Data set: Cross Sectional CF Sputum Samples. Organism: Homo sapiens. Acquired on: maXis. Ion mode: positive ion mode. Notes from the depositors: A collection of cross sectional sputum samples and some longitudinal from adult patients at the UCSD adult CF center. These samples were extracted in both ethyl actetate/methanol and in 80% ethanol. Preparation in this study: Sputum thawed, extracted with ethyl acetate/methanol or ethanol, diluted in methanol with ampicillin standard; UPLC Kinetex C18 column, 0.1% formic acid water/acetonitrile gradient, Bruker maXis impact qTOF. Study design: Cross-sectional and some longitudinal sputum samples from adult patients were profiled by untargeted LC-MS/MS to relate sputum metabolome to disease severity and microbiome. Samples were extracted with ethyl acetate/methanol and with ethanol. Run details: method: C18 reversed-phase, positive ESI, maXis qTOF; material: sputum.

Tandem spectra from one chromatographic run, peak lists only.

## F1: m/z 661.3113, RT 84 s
661.3144 ... 100%
619.2885 ... 10%
577.2188 ... 9%
481.2019 ... 10%
472.2260 ... 9%
433.1967 ... 31%
415.1794 ... 9%
399.2307 ... 9%
398.1560 ... 12%
392.2546 ... 11%
358.1608 ... 10%
356.0907 ... 9%
345.2577 ... 9%
345.0915 ... 9%
304.1472 ... 26%
288.1066 ... 10%
269.7377 ... 10%
265.0499 ... 9%
249.8923 ... 10%
244.8083 ... 9%
241.0589 ... 11%
201.0977 ... 9%
175.1206 ... 10%
175.0931 ... 32%
158.0642 ... 9%
136.0302 ... 14%
129.0884 ... 9%
102.0242 ... 10%

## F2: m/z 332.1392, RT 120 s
329.0585 ... 13%
240.1152 ... 9%
236.1055 ... 15%
225.0630 ... 10%
223.0512 ... 6%
214.0694 ... 11%
195.0705 ... 12%
194.8318 ... 12%
184.0213 ... 14%
182.9871 ... 10%
180.0619 ... 7%
177.0835 ... 10%
169.1368 ... 10%
166.0558 ... 12%
158.0656 ... 15%
150.0385 ... 22%
149.0682 ... 5%
149.0320 ... 100%
149.0002 ... 10%
130.0344 ... 13%
129.0838 ... 14%
125.0049 ... 12%
113.0382 ... 13%
106.0010 ... 15%
104.9990 ... 52%
74.9519 ... 10%
59.9635 ... 13%

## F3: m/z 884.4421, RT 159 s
884.4414 ... 100%
882.4517 ... 17%
882.4111 ... 13%
881.5040 ... 10%
881.4520 ... 17%
881.4027 ... 13%
881.3630 ... 27%
880.4960 ... 10%
880.3948 ... 10%
801.4148 ... 11%
733.8839 ... 13%
532.3137 ... 12%
477.8151 ... 11%
449.1777 ... 11%
425.7170 ... 12%
409.7255 ... 10%
369.1965 ... 12%
366.1308 ... 16%
325.1896 ... 10%
318.1549 ... 13%
244.1126 ... 30%
229.1105 ... 14%
226.0962 ... 11%
216.0784 ... 12%
204.0639 ... 19%
203.0856 ... 10%
136.0336 ... 10%
126.0230 ... 10%

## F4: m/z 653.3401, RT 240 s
651.3052 ... 18%
634.2432 ... 23%
590.2449 ... 23%
523.2439 ... 17%
503.2032 ... 28%
489.2269 ... 18%
428.2411 ... 22%
376.1716 ... 17%
355.2203 ... 31%
343.1878 ... 19%
341.2416 ... 19%
338.1040 ... 18%
337.0905 ... 25%
329.1644 ... 17%
284.1476 ... 17%
242.1300 ... 86%
231.1500 ... 23%
231.0990 ... 17%
230.1370 ... 30%
229.1360 ... 100%
229.0992 ... 35%
200.1185 ... 27%
166.0623 ... 22%
143.0549 ... 16%
129.0701 ... 30%
121.0506 ... 24%
120.0482 ... 42%
104.0174 ... 22%

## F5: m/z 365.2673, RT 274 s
308.2609 ... 12%
307.2574 ... 100%
306.9191 ... 9%
268.9219 ... 12%
263.1985 ... 8%
262.1974 ... 33%
242.2208 ... 11%
240.2754 ... 11%
240.2160 ... 99%
234.1636 ... 13%
233.1674 ... 12%
231.8723 ... 11%
226.8591 ... 17%
183.1507 ... 10%
179.1639 ... 8%
167.0436 ... 8%
149.0342 ... 10%
137.0560 ... 11%
136.0429 ... 8%
127.0295 ... 14%
127.0093 ... 8%
126.9926 ... 11%
123.0893 ... 13%
123.0341 ... 10%
96.0521 ... 9%
95.0471 ... 10%
87.9865 ... 8%
81.0350 ... 8%

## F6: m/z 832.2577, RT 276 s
809.3007 ... 10%
800.4549 ... 10%
799.4666 ... 15%
787.8531 ... 9%
770.1928 ... 11%
708.5497 ... 10%
707.5609 ... 17%
688.4205 ... 11%
671.4059 ... 11%
555.3148 ... 10%
503.2524 ... 9%
461.2909 ... 9%
456.7762 ... 10%
448.7603 ... 10%
430.2660 ... 10%
382.2433 ... 17%
366.2691 ... 18%
365.2657 ... 100%
357.1528 ... 10%
338.2087 ... 12%
336.9704 ... 9%
331.1853 ... 17%
325.2180 ... 9%
270.1588 ... 13%
231.1310 ... 10%
214.7913 ... 9%
203.0815 ... 47%
129.0837 ... 16%

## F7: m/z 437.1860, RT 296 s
437.1851 ... 100%
435.0995 ... 13%
416.1567 ... 7%
387.9941 ... 8%
376.2545 ... 7%
371.8943 ... 10%
355.7193 ... 9%
352.1401 ... 7%
309.9987 ... 9%
307.1560 ... 12%
303.1104 ... 9%
289.0990 ... 8%
252.1255 ... 8%
242.1094 ... 9%
226.0692 ... 8%
225.0719 ... 8%
211.0087 ... 8%
187.0436 ... 9%
184.9476 ... 9%
176.0954 ... 8%
165.0248 ... 10%
147.0142 ... 7%
146.9949 ... 7%
139.0675 ... 9%
117.0391 ... 9%
115.0428 ... 12%
98.9503 ... 13%
86.0571 ... 11%

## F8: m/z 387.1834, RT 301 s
369.3836 ... 12%
332.1295 ... 10%
331.1206 ... 28%
330.3471 ... 13%
324.2689 ... 10%
314.1146 ... 12%
288.2748 ... 15%
282.2644 ... 13%
277.9887 ... 12%
276.0497 ... 12%
275.0515 ... 23%
270.2799 ... 13%
249.0726 ... 13%
246.9093 ... 10%
231.0622 ... 21%
216.9882 ... 12%
214.0578 ... 13%
211.1935 ... 11%
198.9438 ... 10%
193.0044 ... 25%
187.1224 ... 14%
181.0049 ... 13%
174.9909 ... 100%
162.1107 ... 13%
147.0904 ... 14%
136.8488 ... 15%
117.0327 ... 13%
107.0189 ... 19%

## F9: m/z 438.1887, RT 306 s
438.1893 ... 100%
431.9225 ... 5%
383.7880 ... 5%
382.8617 ... 6%
345.9005 ... 5%
338.2977 ... 5%
323.1420 ... 5%
317.7611 ... 4%
305.9306 ... 5%
305.1192 ... 6%
304.1065 ... 7%
303.1517 ... 5%
303.1064 ... 21%
297.0833 ... 4%
285.2246 ... 7%
283.2739 ... 6%
259.0829 ... 5%
252.7286 ... 4%
223.1342 ... 4%
206.9475 ... 4%
202.0799 ... 5%
194.0111 ... 5%
160.8423 ... 4%
135.0497 ... 5%
133.0698 ... 5%
132.1288 ... 6%
119.0591 ... 5%
102.0261 ... 4%

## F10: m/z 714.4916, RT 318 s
301.2808 ... 3%
300.2759 ... 15%
284.2699 ... 3%
283.2685 ... 23%
282.2649 ... 100%
265.2617 ... 3%
265.2360 ... 2%
264.2517 ... 3%
252.2511 ... 5%
211.1852 ... 3%
184.0500 ... 3%
135.0498 ... 3%

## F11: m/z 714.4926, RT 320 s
712.7668 ... 6%
575.5467 ... 7%
566.3157 ... 6%
521.3361 ... 7%
509.1886 ... 7%
483.2436 ... 6%
360.7315 ... 7%
337.0915 ... 11%
328.2371 ... 7%
300.2766 ... 23%
298.8408 ... 6%
296.1765 ... 6%
284.2654 ... 11%
283.2664 ... 28%
282.2654 ... 100%
282.1545 ... 6%
265.1277 ... 6%
249.1514 ... 9%
216.0669 ... 7%
211.1855 ... 6%
184.0543 ... 14%
182.0634 ... 7%
146.9638 ... 9%
137.0515 ... 7%
129.0749 ... 7%
120.0573 ... 7%
110.0373 ... 7%
105.0737 ... 6%

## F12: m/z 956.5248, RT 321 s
641.2867 ... 5%
546.2714 ... 6%
544.3340 ... 11%
543.3182 ... 31%
542.4046 ... 5%
542.3187 ... 100%
541.6233 ... 5%
526.3267 ... 5%
520.3258 ... 8%
484.2447 ... 9%
483.2439 ... 6%
482.3191 ... 16%
480.2755 ... 6%
479.2918 ... 14%
478.2853 ... 24%
417.2221 ... 5%
383.1576 ... 5%
337.2621 ... 26%
290.7171 ... 5%
199.0841 ... 5%
186.1012 ... 5%
184.0484 ... 18%
146.9106 ... 6%
143.0918 ... 5%
140.1294 ... 5%
136.0458 ... 5%
88.0014 ... 6%
86.0589 ... 5%

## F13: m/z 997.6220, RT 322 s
685.3673 ... 4%
566.3173 ... 3%
542.3176 ... 6%
522.3398 ... 6%
521.3337 ... 34%
520.4189 ... 3%
520.3349 ... 100%
520.2372 ... 3%
519.3234 ... 4%
519.0318 ... 4%
502.3305 ... 3%
500.2985 ... 3%
500.2667 ... 5%
484.2641 ... 4%
478.2807 ... 8%
460.2568 ... 3%
435.8666 ... 3%
361.2559 ... 7%
358.8379 ... 3%
354.1273 ... 4%
354.0300 ... 4%
313.2552 ... 5%
313.1321 ... 3%
284.1697 ... 5%
264.1053 ... 3%
184.0506 ... 25%
136.0498 ... 3%
104.0733 ... 6%

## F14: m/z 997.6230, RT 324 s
579.2863 ... 4%
566.2979 ... 9%
544.3237 ... 6%
543.3278 ... 7%
542.3182 ... 11%
522.3506 ... 14%
521.3384 ... 34%
520.3321 ... 100%
520.0063 ... 5%
517.4889 ... 5%
507.2340 ... 5%
494.3264 ... 6%
480.3473 ... 6%
478.2837 ... 5%
461.2911 ... 5%
450.7336 ... 5%
415.1782 ... 5%
385.2773 ... 4%
361.2561 ... 5%
350.0577 ... 5%
323.3280 ... 4%
313.2570 ... 4%
297.0149 ... 5%
284.1848 ... 5%
228.8938 ... 5%
184.0494 ... 11%
104.0730 ... 5%
86.0552 ... 6%

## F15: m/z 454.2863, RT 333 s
452.2670 ... 5%
378.1386 ... 4%
376.2044 ... 4%
339.8452 ... 4%
315.2699 ... 7%
314.2614 ... 25%
313.2601 ... 100%
313.1992 ... 4%
312.9951 ... 4%
285.1140 ... 3%
283.2677 ... 10%
282.2634 ... 19%
239.2190 ... 6%
189.0694 ... 5%
154.9865 ... 13%
141.1339 ... 4%
131.0226 ... 5%
125.1005 ... 4%
119.0592 ... 4%
109.1171 ... 4%
109.0699 ... 4%
106.0153 ... 4%
98.9506 ... 4%
85.0600 ... 4%
83.0435 ... 5%
81.0296 ... 4%
66.9062 ... 3%
54.9992 ... 6%

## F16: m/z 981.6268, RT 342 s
978.7075 ... 8%
975.5544 ... 5%
547.4178 ... 5%
546.3379 ... 11%
545.3352 ... 62%
544.3328 ... 100%
524.3503 ... 7%
523.4670 ... 5%
523.3559 ... 10%
522.4214 ... 5%
522.3519 ... 75%
505.3418 ... 10%
504.3320 ... 6%
502.3159 ... 10%
497.3365 ... 8%
496.3310 ... 17%
486.2706 ... 7%
485.2552 ... 10%
483.3536 ... 9%
482.3548 ... 8%
482.0137 ... 5%
480.3342 ... 6%
332.1929 ... 6%
324.1547 ... 5%
185.0560 ... 5%
184.0512 ... 10%
105.0768 ... 5%
104.0721 ... 21%

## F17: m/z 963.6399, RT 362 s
726.5893 ... 6%
666.4810 ... 7%
529.3322 ... 6%
527.3097 ... 13%
526.2897 ... 9%
525.3746 ... 8%
524.3637 ... 17%
508.2917 ... 6%
484.3267 ... 10%
483.3203 ... 28%
482.3174 ... 100%
465.3119 ... 11%
464.8207 ... 7%
464.3053 ... 15%
421.2646 ... 18%
400.1966 ... 6%
342.2986 ... 10%
341.2931 ... 63%
339.2713 ... 10%
319.1238 ... 6%
310.2977 ... 11%
264.2735 ... 6%
216.0522 ... 8%
184.0561 ... 6%
183.1476 ... 6%
175.1207 ... 6%
147.9512 ... 6%
106.0171 ... 8%

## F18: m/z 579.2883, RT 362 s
577.3637 ... 12%
561.4834 ... 11%
465.2194 ... 12%
405.2232 ... 12%
378.2549 ... 12%
338.1580 ... 13%
305.1734 ... 15%
302.1331 ... 26%
301.1258 ... 100%
286.2914 ... 12%
282.9464 ... 18%
282.2646 ... 11%
277.1278 ... 15%
267.1580 ... 13%
265.2280 ... 11%
264.2382 ... 13%
242.2705 ... 12%
226.9461 ... 11%
226.2488 ... 12%
213.9358 ... 11%
213.1107 ... 13%
184.8774 ... 13%
184.0512 ... 42%
166.0379 ... 13%
154.9891 ... 17%
137.0700 ... 13%
98.9477 ... 12%
87.0600 ... 15%

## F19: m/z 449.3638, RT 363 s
449.3613 ... 48%
392.3633 ... 54%
391.3571 ... 100%
348.3119 ... 15%
347.3007 ... 28%
346.3816 ... 15%
346.2969 ... 78%
325.9322 ... 15%
325.3182 ... 18%
324.3728 ... 17%
324.3150 ... 67%
319.2764 ... 18%
287.2362 ... 13%
280.2956 ... 24%
276.2117 ... 15%
217.0878 ... 13%
192.1134 ... 12%
188.1029 ... 16%
184.0456 ... 12%
148.9939 ... 28%
144.0710 ... 14%
142.9182 ... 13%
141.0749 ... 12%
139.0840 ... 18%
126.0217 ... 58%
107.0601 ... 12%
81.0135 ... 14%
52.0771 ... 13%

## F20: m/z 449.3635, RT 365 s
449.3612 ... 35%
406.3739 ... 16%
392.3618 ... 14%
391.3570 ... 100%
375.3204 ... 16%
350.2103 ... 13%
348.3134 ... 14%
347.3046 ... 16%
346.2973 ... 70%
325.3103 ... 32%
325.1573 ... 15%
324.3141 ... 39%
299.2221 ... 14%
298.7443 ... 13%
256.2078 ... 13%
220.1449 ... 17%
192.1161 ... 13%
191.1033 ... 14%
156.1068 ... 14%
154.9884 ... 12%
151.1192 ... 13%
127.1191 ... 13%
127.0205 ... 15%
126.0216 ... 42%
105.9028 ... 14%
105.0328 ... 16%
86.0571 ... 13%
70.0731 ... 14%

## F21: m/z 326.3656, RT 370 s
326.3670 ... 100%
312.0566 ... 9%
311.0005 ... 5%
310.2927 ... 7%
293.2001 ... 5%
291.7585 ... 6%
282.1240 ... 10%
275.9967 ... 5%
268.2474 ... 6%
241.2532 ... 7%
213.1047 ... 9%
203.0817 ... 9%
201.0863 ... 9%
188.2036 ... 11%
187.2030 ... 15%
186.1968 ... 50%
185.1747 ... 11%
184.1840 ... 11%
169.9807 ... 6%
160.0515 ... 10%
156.0546 ... 11%
123.0473 ... 9%
109.0693 ... 8%
103.0188 ... 11%
96.0540 ... 10%
95.0180 ... 15%
81.0314 ... 15%

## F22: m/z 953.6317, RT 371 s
810.5986 ... 4%
808.5917 ... 4%
726.5563 ... 3%
725.5386 ... 4%
638.1439 ... 4%
537.4949 ... 4%
510.2782 ... 3%
491.3339 ... 4%
490.3193 ... 14%
489.8554 ... 4%
489.3618 ... 6%
489.3047 ... 36%
488.3060 ... 100%
484.4252 ... 4%
483.4980 ... 4%
466.3217 ... 8%
446.2641 ... 6%
445.2606 ... 19%
439.7518 ... 4%
427.2492 ... 4%
357.2130 ... 4%
352.2220 ... 4%
347.2736 ... 3%
332.3482 ... 5%
283.2515 ... 4%
270.2928 ... 4%
262.2380 ... 4%
251.0721 ... 4%

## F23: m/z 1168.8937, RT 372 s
919.4719 ... 9%
842.6065 ... 10%
772.5893 ... 10%
725.5510 ... 13%
722.5592 ... 9%
706.5330 ... 8%
704.5770 ... 39%
703.5739 ... 80%
703.4117 ... 10%
702.5613 ... 8%
682.5474 ... 10%
623.3058 ... 8%
608.0307 ... 8%
546.3384 ... 11%
532.3615 ... 9%
510.3846 ... 13%
502.5081 ... 10%
492.3418 ... 13%
489.1534 ... 9%
488.3008 ... 9%
468.3327 ... 8%
467.3653 ... 9%
466.3187 ... 15%
440.9115 ... 9%
399.2343 ... 9%
383.1340 ... 9%
184.0497 ... 100%
104.0730 ... 8%

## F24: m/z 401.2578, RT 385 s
401.2626 ... 20%
399.4096 ... 6%
399.3818 ... 7%
399.2980 ... 100%
396.8352 ... 9%
313.2474 ... 14%
311.3258 ... 6%
311.2822 ... 31%
302.0212 ... 6%
300.2847 ... 7%
283.2476 ... 6%
279.1237 ... 8%
234.0725 ... 7%
231.1223 ... 7%
217.0791 ... 7%
201.1458 ... 7%
184.0619 ... 7%
173.1148 ... 8%
172.0036 ... 8%
169.0774 ... 6%
168.9999 ... 6%
158.1332 ... 7%
137.0281 ... 8%
133.0769 ... 8%
123.0849 ... 6%
111.0492 ... 8%
111.0135 ... 8%
105.0043 ... 11%

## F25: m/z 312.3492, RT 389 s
312.3478 ... 100%
310.2999 ... 14%
296.2789 ... 8%
281.2467 ... 11%
272.2807 ... 9%
272.1101 ... 10%
255.1366 ... 8%
254.1278 ... 9%
231.8512 ... 13%
231.1252 ... 10%
229.1106 ... 14%
228.1096 ... 7%
213.1165 ... 8%
209.1098 ... 11%
205.0695 ... 9%
202.1112 ... 11%
199.0925 ... 10%
196.0660 ... 11%
187.0872 ... 11%
185.0775 ... 11%
183.0625 ... 9%
173.8049 ... 10%
165.1066 ... 11%
149.0336 ... 14%
145.0464 ... 11%
126.0030 ... 12%
121.0484 ... 10%
93.0338 ... 13%

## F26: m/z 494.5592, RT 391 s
494.5604 ... 100%
477.2203 ... 6%
434.1839 ... 7%
401.9923 ... 7%
357.2247 ... 9%
322.3369 ... 6%
321.2476 ... 6%
288.2683 ... 8%
276.1523 ... 8%
271.1743 ... 6%
270.3019 ... 9%
270.2638 ... 10%
268.2900 ... 7%
258.8849 ... 6%
254.2705 ... 8%
247.1501 ... 8%
235.1109 ... 8%
224.1068 ... 6%
198.0504 ... 6%
184.0490 ... 24%
180.9623 ... 7%
176.0428 ... 6%
170.9882 ... 7%
125.0695 ... 8%
124.9384 ... 10%
104.0722 ... 9%
97.0683 ... 9%
97.0311 ... 6%

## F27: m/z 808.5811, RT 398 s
808.5806 ... 12%
806.6119 ... 4%
806.5417 ... 4%
805.5062 ... 3%
804.5380 ... 3%
750.5130 ... 9%
749.5014 ... 9%
626.5133 ... 4%
625.5190 ... 8%
604.5354 ... 3%
603.5195 ... 3%
477.2548 ... 3%
452.3530 ... 3%
429.2867 ... 3%
419.3035 ... 3%
363.2785 ... 4%
326.3846 ... 3%
265.2519 ... 4%
227.1827 ... 3%
207.9765 ... 5%
185.0524 ... 6%
184.0834 ... 5%
184.0509 ... 100%
146.9539 ... 16%
143.8707 ... 3%
132.0146 ... 3%
124.9643 ... 3%
86.0595 ... 6%

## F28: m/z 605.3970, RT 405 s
605.3986 ... 100%
603.3872 ... 6%
493.2687 ... 15%
493.1325 ... 5%
489.3434 ... 5%
489.3021 ... 6%
443.3368 ... 7%
433.2462 ... 8%
313.2524 ... 6%
308.2131 ... 6%
283.1239 ... 6%
277.2405 ... 6%
255.2083 ... 8%
226.0561 ... 9%
225.0558 ... 34%
207.0437 ... 11%
205.0958 ... 6%
197.0631 ... 11%
185.0577 ... 6%
184.1564 ... 6%
184.0491 ... 9%
179.0501 ... 6%
152.0553 ... 7%
133.0403 ... 7%
119.0572 ... 6%
107.0232 ... 8%
95.0521 ... 6%
86.0627 ... 6%

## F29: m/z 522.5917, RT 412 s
522.5932 ... 100%
519.2574 ... 5%
447.3280 ... 5%
381.3220 ... 4%
366.3577 ... 6%
349.3562 ... 6%
348.3551 ... 12%
340.9789 ... 4%
340.2744 ... 5%
303.0898 ... 5%
298.3272 ... 9%
283.2525 ... 11%
270.2599 ... 4%
268.2835 ... 4%
268.1370 ... 5%
250.1722 ... 4%
232.1632 ... 4%
229.1287 ... 4%
223.1880 ... 4%
206.0678 ... 4%
184.0510 ... 9%
161.0342 ... 4%
142.1587 ... 5%
140.0871 ... 5%
133.0356 ... 4%
128.0401 ... 4%
123.0872 ... 4%
85.0583 ... 4%

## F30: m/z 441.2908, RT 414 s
441.2896 ... 100%
439.1147 ... 8%
382.2944 ... 8%
345.1175 ... 12%
338.3591 ... 9%
318.1905 ... 8%
315.1412 ... 26%
314.9504 ... 10%
298.1332 ... 8%
295.1611 ... 8%
265.1406 ... 8%
253.1653 ... 10%
253.0735 ... 8%
241.0703 ... 9%
226.2278 ... 17%
222.1615 ... 9%
195.0762 ... 8%
188.9970 ... 9%
176.0903 ... 7%
172.1028 ... 10%
165.0607 ... 8%
153.0245 ... 8%
147.0843 ... 9%
139.0489 ... 9%
124.0044 ... 9%
107.0293 ... 10%
94.0397 ... 8%
44.9628 ... 8%
